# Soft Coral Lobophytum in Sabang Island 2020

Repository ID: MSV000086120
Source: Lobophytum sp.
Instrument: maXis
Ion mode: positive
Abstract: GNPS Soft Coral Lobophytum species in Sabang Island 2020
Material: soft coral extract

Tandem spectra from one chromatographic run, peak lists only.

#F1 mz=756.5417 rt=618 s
123.013, 2; 181.060, 1; 184.054, 1; 256.119, 2; 274.131, 3; 292.138, 2; 302.132, 2; 314.267, 2; 320.139, 9; 321.142, 2; 325.155, 1; 472.260, 2; 497.302, 3; 498.303, 3; 499.306, 4; 501.315, 2; 584.393, 6; 585.393, 2; 614.509, 2; 644.422, 6; 645.412, 2; 696.521, 10; 697.526, 6; 698.525, 2; 752.540, 7; 753.542, 41; 754.546, 9; 756.539, 100

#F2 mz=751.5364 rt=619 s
91.005, 1; 239.221, 1; 311.248, 1; 313.264, 1; 320.139, 1; 465.259, 1; 475.320, 1; 493.286, 1; 495.291, 7; 496.292, 2; 497.304, 16; 498.310, 4; 599.495, 1; 696.515, 1; 748.531, 2; 749.534, 5; 751.536, 100

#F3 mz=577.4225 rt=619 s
107.051, 3; 119.058, 4; 121.071, 3; 123.052, 3; 129.041, 3; 131.059, 4; 133.078, 5; 137.070, 3; 146.057, 3; 147.093, 3; 157.078, 4; 159.092, 4; 196.073, 3; 207.098, 3; 223.130, 4; 301.203, 4; 319.208, 5; 321.173, 35; 322.177, 7; 323.187, 43; 324.192, 6; 325.202, 9; 574.467, 7; 575.302, 6; 575.357, 4; 575.416, 15; 575.464, 17; 577.422, 100

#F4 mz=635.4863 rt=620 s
295.177, 1; 353.222, 6; 354.225, 1; 575.427, 1; 579.434, 1; 593.437, 1; 632.500, 1; 633.473, 2; 635.486, 100

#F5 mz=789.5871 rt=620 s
109.071, 3; 121.074, 2; 149.107, 2; 237.204, 4; 239.219, 4; 311.247, 90; 312.251, 15; 313.262, 100; 314.265, 22; 315.267, 2; 323.212, 5; 353.258, 3; 549.232, 5; 549.485, 60; 550.491, 22; 551.499, 4; 561.444, 51; 562.449, 21; 563.447, 4; 725.569, 4; 786.550, 3; 787.465, 10; 787.596, 5; 787.641, 3; 789.584, 4

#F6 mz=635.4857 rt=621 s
84.995, 1; 149.108, 1; 265.093, 1; 283.252, 1; 295.174, 2; 309.269, 1; 311.174, 1; 353.221, 8; 354.226, 2; 365.179, 1; 367.182, 1; 368.180, 1; 379.220, 1; 383.212, 1; 576.426, 1; 579.436, 1; 581.453, 1; 593.438, 1; 594.441, 1; 632.486, 1; 633.419, 1; 633.502, 3; 635.487, 100

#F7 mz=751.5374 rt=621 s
221.099, 3; 295.138, 2; 313.258, 3; 315.219, 2; 320.137, 2; 327.219, 2; 463.236, 2; 465.256, 9; 466.257, 2; 495.291, 8; 496.289, 2; 497.307, 21; 498.309, 4; 581.452, 8; 582.478, 2; 598.492, 4; 599.502, 16; 600.503, 6; 601.502, 2; 644.421, 3; 683.522, 2; 689.502, 2; 690.519, 2; 748.527, 8; 748.620, 1; 749.414, 2; 749.534, 36; 751.537, 100

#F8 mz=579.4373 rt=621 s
105.039, 1; 107.056, 1; 121.074, 1; 123.014, 1; 133.075, 1; 143.060, 1; 145.076, 1; 147.091, 1; 171.096, 1; 196.073, 1; 197.111, 1; 209.059, 1; 237.095, 1; 282.266, 1; 299.186, 1; 321.172, 2; 323.188, 15; 324.192, 3; 325.203, 4; 326.209, 1; 327.173, 1; 327.219, 2; 464.309, 1; 576.433, 4; 576.493, 1; 577.352, 1; 577.424, 8; 579.437, 100

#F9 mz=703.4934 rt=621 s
299.185, 1; 347.245, 1; 352.315, 2; 353.319, 1; 362.267, 1; 374.292, 1; 393.196, 1; 416.311, 2; 430.334, 1; 433.265, 1; 438.292, 1; 445.234, 1; 447.245, 14; 448.250, 5; 449.258, 3; 551.328, 1; 553.458, 1; 554.462, 1; 555.439, 4; 556.438, 2; 642.506, 1; 642.550, 1; 683.521, 1; 684.527, 1; 700.524, 1; 700.604, 1; 701.531, 4; 703.492, 100

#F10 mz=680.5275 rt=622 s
121.074, 1; 137.034, 1; 152.045, 2; 161.111, 1; 249.103, 1; 265.198, 2; 357.193, 1; 374.295, 11; 375.298, 4; 376.309, 1; 399.206, 2; 423.272, 1; 438.296, 31; 439.297, 9; 440.294, 2; 545.490, 3; 611.438, 1; 612.467, 1; 614.507, 1; 616.531, 28; 617.530, 13; 618.528, 2; 665.507, 1; 677.437, 1; 677.513, 2; 678.481, 2; 678.530, 1; 680.528, 100

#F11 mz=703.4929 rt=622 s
299.186, 2; 300.191, 1; 347.247, 1; 352.312, 1; 362.273, 1; 393.196, 2; 416.313, 1; 430.335, 1; 447.246, 15; 448.248, 5; 449.256, 2; 450.263, 1; 555.437, 5; 556.441, 2; 557.438, 1; 683.521, 1; 701.536, 2; 703.493, 100

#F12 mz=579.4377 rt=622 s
93.038, 2; 110.074, 1; 123.089, 1; 146.056, 2; 149.109, 2; 159.093, 1; 197.114, 2; 213.145, 2; 282.264, 1; 295.142, 1; 299.190, 2; 309.116, 1; 321.173, 4; 323.186, 17; 324.191, 3; 325.202, 7; 326.209, 2; 327.219, 4; 351.179, 2; 352.173, 1; 463.308, 2; 464.304, 9; 465.307, 1; 575.430, 2; 576.432, 38; 577.321, 1; 577.427, 27; 579.438, 100

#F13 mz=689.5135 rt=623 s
107.018, 1; 276.111, 1; 349.203, 1; 372.276, 2; 403.239, 1; 433.266, 23; 434.271, 8; 436.280, 3; 437.284, 1; 605.456, 4; 606.462, 2; 625.489, 1; 627.488, 1; 628.523, 3; 629.526, 1; 686.443, 2; 686.530, 3; 687.509, 3; 689.513, 100

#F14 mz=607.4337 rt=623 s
84.995, 2; 93.037, 3; 95.053, 2; 107.054, 2; 133.074, 3; 143.061, 2; 147.090, 4; 159.093, 4; 181.079, 3; 211.128, 3; 225.152, 3; 235.114, 2; 237.097, 2; 267.196, 3; 285.210, 3; 296.322, 2; 323.189, 3; 327.218, 4; 351.186, 19; 352.185, 4; 353.199, 13; 353.235, 3; 355.216, 3; 363.174, 2; 604.463, 5; 605.287, 2; 605.455, 8; 607.432, 100

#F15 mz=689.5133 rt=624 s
107.015, 1; 123.013, 1; 137.032, 2; 181.061, 1; 209.059, 1; 327.221, 1; 349.204, 2; 350.209, 1; 372.279, 1; 403.242, 1; 433.265, 24; 434.269, 8; 435.273, 1; 436.278, 3; 437.285, 1; 605.454, 6; 606.459, 2; 626.481, 1; 627.495, 1; 628.524, 2; 629.542, 1; 671.501, 1; 686.442, 3; 686.513, 4; 687.446, 1; 687.521, 5; 687.594, 1; 689.513, 100

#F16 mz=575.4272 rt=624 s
83.052, 1; 95.053, 1; 109.072, 1; 123.015, 2; 123.088, 1; 132.061, 1; 133.074, 1; 149.106, 1; 159.094, 2; 161.076, 1; 181.064, 1; 205.137, 1; 293.127, 1; 317.162, 1; 317.192, 1; 320.247, 1; 321.173, 2; 323.184, 3; 351.168, 6; 463.245, 1; 463.300, 23; 464.304, 7; 572.465, 2; 572.507, 3; 573.275, 1; 573.449, 12; 573.480, 15; 575.427, 100

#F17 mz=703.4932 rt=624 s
97.070, 4; 121.073, 3; 123.013, 2; 172.997, 5; 315.277, 3; 329.151, 2; 347.246, 2; 352.313, 4; 374.295, 11; 416.313, 3; 438.299, 33; 439.300, 8; 447.246, 34; 448.249, 12; 449.260, 50; 450.265, 15; 485.430, 2; 555.440, 7; 556.443, 3; 575.428, 3; 641.511, 2; 642.543, 31; 643.550, 11; 700.544, 5; 700.630, 2; 701.438, 7; 701.535, 12; 703.492, 100

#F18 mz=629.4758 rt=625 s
123.015, 1; 181.064, 1; 191.155, 1; 193.098, 1; 237.098, 1; 247.153, 6; 248.155, 1; 265.164, 7; 266.164, 1; 281.088, 1; 293.158, 2; 295.140, 1; 310.264, 1; 311.136, 1; 371.209, 15; 372.212, 3; 373.223, 1; 374.232, 1; 375.237, 1; 405.291, 5; 406.298, 1; 489.354, 1; 573.484, 1; 611.467, 2; 612.476, 1; 626.516, 5; 627.461, 8; 629.475, 100

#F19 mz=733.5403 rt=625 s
123.013, 2; 137.033, 5; 197.059, 2; 280.129, 2; 315.215, 3; 349.199, 2; 352.314, 2; 377.202, 3; 378.206, 2; 411.282, 2; 416.310, 2; 417.310, 3; 449.262, 22; 450.266, 8; 451.276, 82; 452.280, 22; 453.284, 2; 633.488, 4; 634.486, 2; 661.484, 6; 662.487, 4; 673.553, 3; 730.505, 3; 731.437, 2; 731.490, 4; 731.543, 5; 733.541, 100

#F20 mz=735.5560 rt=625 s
137.033, 1; 315.220, 1; 377.205, 1; 433.263, 1; 449.263, 2; 450.268, 1; 451.277, 25; 452.281, 7; 453.283, 1; 479.347, 1; 599.500, 1; 661.481, 1; 732.545, 1; 733.541, 10; 735.557, 100

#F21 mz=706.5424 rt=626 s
374.294, 8; 375.298, 2; 438.297, 25; 439.298, 5; 440.298, 3; 447.245, 8; 448.254, 2; 449.261, 100; 450.265, 29; 451.270, 7; 642.546, 19; 643.546, 9; 703.495, 12; 704.495, 8; 706.543, 73

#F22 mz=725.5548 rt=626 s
123.014, 1; 137.034, 1; 177.071, 1; 181.060, 1; 267.106, 1; 337.260, 2; 352.311, 2; 409.258, 1; 416.313, 2; 422.303, 1; 469.310, 35; 470.312, 8; 471.312, 1; 551.324, 1; 593.512, 2; 594.518, 2; 608.399, 1; 663.450, 1; 665.507, 2; 666.501, 1; 685.438, 7; 686.443, 3; 722.536, 2; 723.361, 1; 723.411, 1; 723.526, 2; 723.592, 1; 725.556, 100

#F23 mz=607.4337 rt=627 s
105.039, 4; 119.057, 5; 133.074, 4; 135.054, 2; 145.076, 3; 147.092, 4; 157.077, 5; 159.095, 3; 171.092, 3; 181.081, 7; 183.094, 4; 195.096, 3; 199.092, 2; 209.116, 7; 210.121, 2; 251.163, 6; 269.178, 4; 279.161, 4; 297.173, 5; 351.184, 100; 352.188, 23; 353.196, 13; 355.215, 3; 604.462, 3; 604.513, 4; 605.461, 6; 605.510, 4; 607.433, 45

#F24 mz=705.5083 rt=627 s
374.294, 2; 438.297, 5; 447.246, 3; 449.261, 100; 450.264, 30; 451.269, 5; 642.544, 4; 703.494, 3; 705.504, 3

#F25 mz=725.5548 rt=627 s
337.262, 2; 338.264, 1; 409.262, 2; 469.310, 33; 470.312, 10; 471.316, 2; 495.262, 1; 551.323, 1; 593.512, 2; 594.512, 1; 607.394, 1; 608.394, 1; 665.516, 2; 666.521, 1; 685.439, 2; 686.443, 1; 723.519, 1; 725.555, 100

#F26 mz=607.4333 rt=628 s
105.040, 3; 119.057, 4; 131.059, 2; 133.074, 3; 147.091, 6; 157.076, 5; 159.092, 3; 171.095, 4; 181.080, 5; 183.094, 4; 197.110, 3; 199.090, 3; 209.115, 8; 210.119, 3; 237.109, 2; 251.163, 6; 252.167, 2; 269.176, 5; 297.173, 6; 329.201, 2; 351.184, 100; 352.187, 20; 353.198, 7; 355.210, 3; 604.509, 3; 605.409, 2; 605.458, 4; 607.433, 41

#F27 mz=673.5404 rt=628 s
323.289, 1; 351.186, 1; 375.244, 2; 376.248, 1; 388.200, 2; 417.302, 3; 418.303, 1; 563.356, 1; 607.434, 1; 645.548, 2; 646.548, 1; 670.522, 2; 671.524, 2; 671.596, 2; 673.540, 100

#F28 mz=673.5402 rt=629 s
351.184, 1; 375.242, 4; 376.249, 1; 417.304, 2; 418.299, 1; 563.357, 1; 609.453, 1; 645.544, 2; 646.544, 1; 670.528, 1; 671.499, 2; 671.575, 1; 673.539, 100

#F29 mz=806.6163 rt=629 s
806.505, 1; 806.616, 100

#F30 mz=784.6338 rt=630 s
96.049, 2; 133.075, 2; 247.227, 4; 259.227, 18; 260.230, 3; 264.252, 2; 276.255, 100; 277.258, 23; 278.264, 2; 294.267, 10; 295.272, 2; 310.299, 3; 328.311, 18; 329.314, 4; 394.362, 5; 406.361, 3; 424.373, 16; 425.378, 5; 574.554, 3; 586.554, 33; 587.559, 16; 588.569, 11; 589.575, 3; 604.565, 22; 605.569, 11; 606.574, 2; 766.623, 14; 767.627, 9

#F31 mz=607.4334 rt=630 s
97.033, 6; 119.058, 12; 121.068, 7; 123.088, 9; 125.070, 7; 133.075, 13; 135.086, 7; 161.108, 8; 171.093, 12; 175.125, 7; 183.097, 9; 197.056, 10; 211.128, 7; 251.164, 9; 276.257, 8; 277.256, 15; 283.248, 10; 297.176, 6; 324.278, 10; 325.199, 13; 351.184, 100; 352.188, 34; 353.200, 66; 354.203, 10; 355.218, 13; 604.494, 11; 605.385, 16; 605.459, 29

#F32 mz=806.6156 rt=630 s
806.616, 100

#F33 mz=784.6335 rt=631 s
147.092, 3; 161.108, 3; 247.227, 5; 259.228, 17; 260.230, 3; 276.256, 100; 277.259, 20; 294.267, 13; 295.275, 2; 310.299, 3; 328.312, 19; 329.314, 3; 366.329, 3; 394.361, 4; 406.363, 3; 424.373, 16; 425.376, 4; 574.556, 3; 575.559, 2; 586.555, 31; 587.558, 14; 588.569, 9; 589.575, 4; 604.568, 19; 605.569, 8; 766.624, 10; 767.625, 6; 768.630, 2

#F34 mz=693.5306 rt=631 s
317.236, 1; 353.218, 1; 355.219, 1; 411.266, 4; 412.269, 1; 436.278, 1; 690.525, 1; 691.516, 1; 693.530, 100

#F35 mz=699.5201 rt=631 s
289.205, 3; 299.049, 2; 315.222, 5; 317.233, 7; 335.247, 3; 355.216, 94; 356.220, 28; 357.219, 3; 447.244, 4; 633.538, 2; 639.497, 100; 640.499, 49; 641.503, 11; 645.370, 10; 646.366, 5; 696.539, 11; 697.539, 5; 697.617, 3; 699.521, 51

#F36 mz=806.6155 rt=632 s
803.587, 1; 806.615, 100

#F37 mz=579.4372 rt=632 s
323.187, 100; 324.190, 26; 325.199, 6; 341.199, 3; 577.423, 9; 579.437, 49

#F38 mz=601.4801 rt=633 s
105.039, 1; 121.075, 1; 123.052, 1; 123.088, 1; 133.073, 1; 145.077, 1; 159.093, 1; 171.095, 1; 199.126, 1; 255.195, 2; 273.209, 1; 285.202, 2; 286.209, 1; 301.202, 1; 343.216, 2; 345.230, 11; 346.235, 3; 539.437, 1; 541.457, 16; 542.458, 6; 543.471, 1; 598.492, 1; 599.463, 6; 599.539, 1; 601.479, 100

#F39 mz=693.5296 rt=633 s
152.045, 3; 163.052, 1; 251.075, 1; 255.109, 2; 306.225, 1; 317.235, 3; 335.249, 1; 374.294, 7; 375.296, 2; 385.185, 1; 405.263, 1; 411.265, 4; 433.266, 6; 434.271, 9; 435.276, 2; 436.281, 2; 438.296, 11; 439.294, 2; 440.296, 1; 545.492, 2; 546.498, 1; 630.542, 20; 631.545, 6; 632.548, 1; 690.530, 4; 691.466, 2; 691.515, 4; 693.529, 100

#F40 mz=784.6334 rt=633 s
147.093, 5; 233.208, 4; 237.093, 4; 247.226, 4; 259.230, 14; 260.230, 6; 264.250, 5; 276.255, 100; 277.257, 24; 294.268, 10; 328.311, 23; 329.316, 4; 366.328, 4; 395.365, 4; 424.370, 14; 425.371, 5; 437.183, 5; 574.548, 5; 586.558, 35; 587.562, 17; 588.575, 12; 604.570, 18; 605.566, 6; 766.619, 11; 767.622, 10; 781.442, 4; 781.575, 9; 782.608, 4

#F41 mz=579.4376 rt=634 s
323.188, 100; 324.191, 24; 325.200, 6; 341.200, 3; 579.437, 41

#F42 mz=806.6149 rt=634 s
111.088, 1; 139.121, 1; 157.023, 1; 165.063, 1; 175.037, 2; 177.067, 1; 189.143, 1; 223.225, 1; 231.048, 1; 315.281, 1; 423.230, 1; 433.249, 2; 465.211, 1; 491.245, 1; 496.314, 1; 547.351, 1; 551.502, 1; 553.203, 1; 614.549, 1; 738.575, 1; 739.583, 1; 740.569, 1; 802.560, 1; 803.588, 4; 804.510, 1; 804.597, 2; 804.658, 1; 806.615, 100

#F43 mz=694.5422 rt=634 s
152.046, 4; 153.052, 2; 179.083, 2; 363.166, 3; 374.296, 14; 375.302, 4; 411.273, 2; 433.267, 5; 434.270, 11; 435.273, 9; 436.273, 3; 437.281, 2; 438.296, 11; 439.302, 7; 441.291, 5; 545.490, 5; 560.500, 9; 561.501, 3; 628.527, 3; 629.534, 3; 630.548, 24; 631.546, 9; 632.560, 2; 691.395, 2; 691.523, 6; 692.401, 2; 692.529, 13; 694.542, 100

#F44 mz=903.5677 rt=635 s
493.257, 2; 503.243, 12; 504.240, 3; 521.252, 9; 522.255, 2; 537.248, 19; 538.256, 37; 539.258, 14; 540.258, 3; 565.244, 32; 566.248, 15; 567.253, 3; 581.273, 13; 582.282, 5; 606.249, 6; 607.256, 18; 608.257, 9; 624.256, 7; 625.266, 100; 626.269, 40; 627.273, 9; 799.555, 3; 800.558, 3; 885.557, 29; 886.561, 20; 887.570, 6; 903.569, 98

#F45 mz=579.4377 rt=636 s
105.039, 1; 123.015, 2; 133.073, 1; 135.055, 1; 146.055, 1; 161.111, 2; 179.045, 1; 181.059, 1; 281.121, 2; 293.127, 1; 303.220, 1; 321.172, 1; 323.134, 1; 323.188, 38; 324.190, 11; 325.204, 33; 326.206, 7; 327.217, 1; 335.170, 2; 409.205, 1; 519.265, 1; 576.399, 1; 576.463, 2; 577.288, 1; 577.316, 2; 577.377, 2; 577.421, 6; 579.437, 100

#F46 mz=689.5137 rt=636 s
123.013, 3; 237.092, 3; 269.123, 2; 298.135, 2; 367.167, 3; 374.294, 3; 430.213, 7; 431.210, 5; 432.258, 22; 433.265, 100; 434.270, 29; 435.282, 4; 436.281, 5; 438.295, 7; 560.500, 7; 561.501, 3; 562.511, 2; 627.496, 3; 628.526, 4; 629.544, 3; 630.541, 8; 685.541, 6; 686.448, 25; 686.543, 34; 687.362, 3; 687.462, 11; 687.542, 28; 689.508, 23

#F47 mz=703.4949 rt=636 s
108.017, 2; 123.012, 2; 172.999, 46; 174.003, 5; 211.077, 2; 297.207, 17; 298.211, 7; 317.240, 2; 329.147, 2; 357.232, 27; 358.236, 4; 429.237, 15; 447.246, 100; 448.250, 30; 449.253, 10; 553.456, 9; 554.459, 2; 640.525, 3; 641.513, 35; 642.516, 12; 643.522, 4; 700.528, 3; 701.428, 5; 701.534, 22; 703.499, 16

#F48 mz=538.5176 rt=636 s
181.062, 2; 223.075, 2; 252.254, 11; 256.247, 3; 264.254, 100; 265.258, 18; 282.267, 15; 283.266, 2; 520.504, 3; 535.406, 2

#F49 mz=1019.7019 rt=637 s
447.242, 1; 691.194, 1; 692.194, 1; 703.494, 12; 704.497, 6; 705.498, 2; 763.451, 1; 765.473, 1; 766.475, 1; 1019.701, 100

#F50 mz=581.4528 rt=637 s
175.128, 3; 223.078, 3; 301.195, 2; 303.224, 2; 323.187, 24; 324.191, 6; 325.203, 100; 326.208, 26; 327.181, 2; 327.216, 4; 578.587, 3; 579.314, 3; 579.352, 2; 579.439, 56; 579.594, 2; 581.449, 69

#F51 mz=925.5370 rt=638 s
355.063, 26; 433.272, 26; 516.235, 12; 517.236, 12; 525.211, 25; 543.221, 46; 544.222, 19; 555.188, 14; 556.189, 20; 560.223, 100; 561.223, 47; 562.234, 20; 582.460, 12; 587.213, 77; 588.217, 38; 602.239, 22; 603.240, 20; 604.237, 12; 628.218, 16; 629.222, 81; 630.224, 36; 646.228, 70; 647.231, 84; 648.233, 30; 649.229, 17; 838.525, 20; 923.631, 18; 925.541, 28
